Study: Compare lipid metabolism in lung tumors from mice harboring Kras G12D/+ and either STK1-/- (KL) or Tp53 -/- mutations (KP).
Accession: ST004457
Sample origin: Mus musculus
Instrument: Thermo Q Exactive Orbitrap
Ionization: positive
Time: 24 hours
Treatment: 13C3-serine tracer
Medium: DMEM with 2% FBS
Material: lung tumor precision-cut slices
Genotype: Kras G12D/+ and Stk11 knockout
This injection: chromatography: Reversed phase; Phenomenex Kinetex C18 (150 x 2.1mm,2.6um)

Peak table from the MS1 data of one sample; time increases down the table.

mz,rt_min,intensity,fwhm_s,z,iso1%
370.295,5.89,8.1e5,7,1,21
305.247,5.89,6.9e5,8,1,22
674.135,5.89,5.5e5,8,1,44
428.891,5.90,3.8e6,5,1,9
291.195,5.90,3.3e6,5,1,18
434.882,5.90,2.5e6,5,1,9
382.316,5.90,1.4e6,5,1,18
452.870,5.90,8.8e5,4,1,10
321.240,5.90,8.6e5,29,1,19
331.187,5.90,8.2e5,5,1,19
430.888,5.91,7.2e6,5,1,9
304.299,5.91,5.1e6,9,1,23
644.494,5.91,1.1e6,5,1,33
341.305,5.91,1.1e6,24,1,22
724.450,5.91,7.4e5,5,1,37
600.468,5.92,2.4e6,5,1,34
355.284,5.92,1.5e6,8,1,21
680.424,5.92,1.3e6,4,1,29
704.515,5.93,1.2e6,6,1,39
484.384,5.93,9.2e5,8,1,26
355.214,5.94,7.0e6,5,1,16
292.284,5.94,4.4e6,5,1,17
556.441,5.94,4.0e6,5,1,29
377.196,5.94,3.5e6,5,1,18
297.240,5.94,2.2e6,4,1,14
399.178,5.94,1.7e6,6,1,15
313.273,5.94,1.6e6,25,1,21
636.398,5.94,1.5e6,5,1,25
372.241,5.94,2.0e6,5,1,16
592.372,5.94,2.0e6,5,1,27
517.371,5.94,7.2e5,5,1,26
512.415,5.95,6.4e6,5,1,28
548.346,5.95,3.2e6,5,1,23
338.290,5.95,6.4e5,6,1,15
421.223,5.96,5.7e6,5,1,22
473.344,5.96,1.3e6,5,1,24
321.263,5.96,1.2e6,6,1,19
363.310,5.97,6.2e6,5,1,23
465.249,5.97,3.3e6,5,1,20
429.318,5.97,2.5e6,5,1,23
